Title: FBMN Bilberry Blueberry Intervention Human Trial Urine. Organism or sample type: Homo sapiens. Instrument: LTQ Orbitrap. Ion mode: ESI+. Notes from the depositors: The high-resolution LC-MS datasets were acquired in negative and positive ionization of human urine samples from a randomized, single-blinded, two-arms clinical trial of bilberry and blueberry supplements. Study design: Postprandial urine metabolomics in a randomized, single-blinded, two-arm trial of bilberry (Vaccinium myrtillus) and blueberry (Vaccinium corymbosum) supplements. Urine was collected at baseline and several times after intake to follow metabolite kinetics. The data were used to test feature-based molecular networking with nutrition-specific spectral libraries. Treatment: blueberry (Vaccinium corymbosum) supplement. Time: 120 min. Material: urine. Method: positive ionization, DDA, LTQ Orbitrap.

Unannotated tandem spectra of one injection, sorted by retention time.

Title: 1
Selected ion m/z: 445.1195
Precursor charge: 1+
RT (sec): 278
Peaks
128.8952	0.10
128.9378	0.11
143.0282	0.16
262.7459	0.11
318.1069	0.09
341.0191	0.12
341.3206	0.09
341.3734	0.43
343.1800	0.14
429.0874	1.00

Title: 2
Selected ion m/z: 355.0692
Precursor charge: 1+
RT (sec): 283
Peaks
128.8410	0.12
128.8848	0.08
143.0308	0.15
262.7552	0.15
266.9982	0.34
268.9780	0.21
285.0090	1.00
318.1096	0.10
341.3535	0.44
343.1920	0.10

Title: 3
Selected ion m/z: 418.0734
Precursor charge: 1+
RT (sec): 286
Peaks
128.8265	0.05
128.8757	0.04
128.9188	0.04
143.0245	0.07
262.7505	0.06
330.0941	1.00
341.3261	0.11
341.3655	0.14
343.1823	0.06
374.0830	0.12

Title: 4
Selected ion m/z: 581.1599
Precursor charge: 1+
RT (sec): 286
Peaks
262.7527	0.09
341.2018	0.08
341.3005	0.17
341.3380	0.22
343.1834	0.09
397.0695	0.53
402.1008	1.00
467.1118	0.18
474.9485	0.09
572.1236	0.21

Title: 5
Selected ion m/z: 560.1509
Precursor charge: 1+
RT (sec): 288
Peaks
143.0310	0.09
156.9759	0.06
262.7479	0.07
341.2076	0.06
341.3191	0.19
341.3445	0.19
343.1794	0.07
381.0928	1.00
467.1049	0.17
474.9428	0.06

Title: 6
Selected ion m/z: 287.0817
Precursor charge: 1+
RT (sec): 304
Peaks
128.8506	0.03
128.8622	0.03
128.8728	0.04
128.8839	0.03
128.9167	0.04
168.1607	0.03
177.0669	1.00
191.1040	0.05
262.7498	0.05
270.0716	0.07

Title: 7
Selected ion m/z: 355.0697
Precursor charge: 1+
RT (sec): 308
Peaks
128.8444	0.14
128.9005	0.16
128.9270	0.10
143.0295	0.13
262.7505	0.18
266.9988	0.44
268.9764	0.13
285.0089	1.00
341.3027	0.46
343.1848	0.17

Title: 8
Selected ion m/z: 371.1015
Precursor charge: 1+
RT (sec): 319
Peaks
128.8518	0.15
128.8844	0.13
128.9017	0.15
143.0368	0.12
191.7719	0.14
262.7538	0.13
318.3585	0.12
341.3526	0.48
343.1916	0.17
355.0686	1.00

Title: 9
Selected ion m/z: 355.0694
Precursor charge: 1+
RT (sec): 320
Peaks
128.8471	0.21
128.9008	0.17
143.0343	0.19
162.0550	0.41
191.7689	0.18
266.9989	0.36
268.9793	0.19
285.0093	1.00
341.3430	0.49
343.1783	0.18

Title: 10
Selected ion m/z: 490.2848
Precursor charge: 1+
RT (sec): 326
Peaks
143.0303	0.06
190.9616	0.05
190.9781	0.07
190.9870	0.07
191.0040	0.06
318.3733	0.04
341.3731	0.15
455.2478	0.08
467.1217	0.09
473.2581	1.00

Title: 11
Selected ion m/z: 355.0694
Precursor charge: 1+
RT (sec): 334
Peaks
128.8764	0.18
143.0347	0.16
191.7696	0.15
262.7367	0.13
266.9979	0.42
268.9775	0.10
285.0088	1.00
307.6811	0.12
341.3274	0.39
343.1715	0.15

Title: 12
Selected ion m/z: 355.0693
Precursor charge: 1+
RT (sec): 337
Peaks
128.8288	0.14
128.8609	0.18
143.0336	0.18
191.7686	0.15
262.7524	0.13
266.9991	0.29
268.9767	0.17
285.0090	1.00
341.3485	0.52
343.1878	0.12

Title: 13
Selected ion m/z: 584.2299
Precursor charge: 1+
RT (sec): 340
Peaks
173.0560	0.13
241.1014	0.08
262.7555	0.08
341.3545	0.32
343.1897	0.10
353.1726	0.15
408.1942	1.00
467.1194	0.19
474.9178	0.11
480.7112	0.24

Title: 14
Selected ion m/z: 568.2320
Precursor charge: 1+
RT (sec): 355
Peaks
237.1960	0.07
307.6656	0.04
318.2116	0.04
332.0427	0.18
341.3314	0.16
343.1875	0.04
392.1992	0.30
434.2101	1.00
467.1145	0.09
550.2184	0.06

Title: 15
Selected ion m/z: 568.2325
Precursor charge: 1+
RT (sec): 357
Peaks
237.1946	0.09
262.7444	0.12
307.6796	0.10
332.0431	0.17
341.3222	0.38
343.1785	0.10
392.2004	0.29
434.2100	1.00
467.0993	0.25
474.9443	0.09

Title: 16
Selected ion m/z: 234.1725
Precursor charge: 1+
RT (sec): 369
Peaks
53.9279	0.12
53.9313	0.20
53.9433	0.25
53.9484	0.19
53.9523	0.14
53.9545	0.18
53.9627	0.14
53.9664	0.18
53.9865	0.17
125.1068	1.00

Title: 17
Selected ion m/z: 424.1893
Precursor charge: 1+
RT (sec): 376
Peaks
128.8775	0.07
128.9121	0.05
128.9540	0.06
143.0287	0.09
262.7418	0.08
318.1642	0.07
341.3617	0.25
343.1740	0.10
348.9232	0.06
406.1785	1.00

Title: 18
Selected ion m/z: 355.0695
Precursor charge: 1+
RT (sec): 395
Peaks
128.8416	0.14
143.0297	0.18
262.7501	0.16
266.9984	0.46
268.9772	0.18
285.0090	1.00
318.0911	0.14
341.2898	0.14
341.3498	0.53
343.1806	0.16

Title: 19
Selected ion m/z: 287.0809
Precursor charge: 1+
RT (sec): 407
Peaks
70.9211	0.06
128.8276	0.05
128.8391	0.06
128.8662	0.04
128.8819	0.04
128.9021	0.04
128.9431	0.06
143.0397	0.06
177.0670	1.00
262.7628	0.06

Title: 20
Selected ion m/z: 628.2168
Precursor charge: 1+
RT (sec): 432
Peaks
191.7782	0.12
262.7446	0.11
307.6971	0.10
318.0909	0.09
341.3753	0.40
343.1722	0.11
409.6610	0.09
467.0974	0.30
572.1622	0.30
584.2255	1.00

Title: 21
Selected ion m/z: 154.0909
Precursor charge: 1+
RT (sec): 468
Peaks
53.9138	0.15
53.9253	0.22
53.9310	0.13
53.9338	0.13
53.9395	0.10
53.9523	0.12
53.9544	0.12
134.0674	0.43
135.0737	1.00
136.0800	0.16

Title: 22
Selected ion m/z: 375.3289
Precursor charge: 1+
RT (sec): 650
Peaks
128.8330	0.10
128.9067	0.08
128.9223	0.11
143.0412	0.10
191.7771	0.10
211.2057	0.22
262.7462	0.10
307.6980	0.08
313.2365	1.00
343.1761	0.12

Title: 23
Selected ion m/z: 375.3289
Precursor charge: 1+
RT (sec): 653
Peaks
128.8273	0.10
128.8533	0.11
128.9169	0.13
143.0329	0.14
191.7693	0.11
211.2043	0.19
262.7553	0.10
313.2363	1.00
343.1919	0.12
348.9276	0.08

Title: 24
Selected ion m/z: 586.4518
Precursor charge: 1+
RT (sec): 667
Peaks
243.2319	0.05
262.7477	0.06
287.2575	0.06
341.4050	0.17
343.1769	0.05
415.2532	0.09
467.1048	0.11
480.8190	0.06
569.4246	1.00
572.1697	0.07

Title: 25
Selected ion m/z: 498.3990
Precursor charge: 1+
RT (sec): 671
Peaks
128.8475	0.05
128.8795	0.05
143.0456	0.05
191.7830	0.06
262.7462	0.06
318.3380	0.04
343.1768	0.05
467.0984	0.11
474.9427	0.06
481.3719	1.00

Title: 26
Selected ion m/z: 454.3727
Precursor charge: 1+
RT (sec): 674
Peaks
128.8344	0.08
128.8779	0.12
128.9262	0.08
143.0306	0.09
168.1647	0.08
262.7568	0.11
318.1801	0.08
343.1945	0.10
374.2110	0.07
437.3463	1.00

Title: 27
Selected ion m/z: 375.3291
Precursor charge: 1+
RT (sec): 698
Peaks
128.8457	0.11
128.8690	0.12
128.9110	0.10
128.9331	0.11
128.9792	0.10
143.0310	0.20
211.2055	0.24
262.7490	0.12
313.2368	1.00
343.1834	0.12

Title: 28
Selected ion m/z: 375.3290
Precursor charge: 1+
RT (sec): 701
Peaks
128.8270	0.12
128.8336	0.18
128.8748	0.18
143.0323	0.18
190.9816	0.34
191.0002	0.31
211.2057	0.26
262.7512	0.13
313.2368	1.00
343.1830	0.16
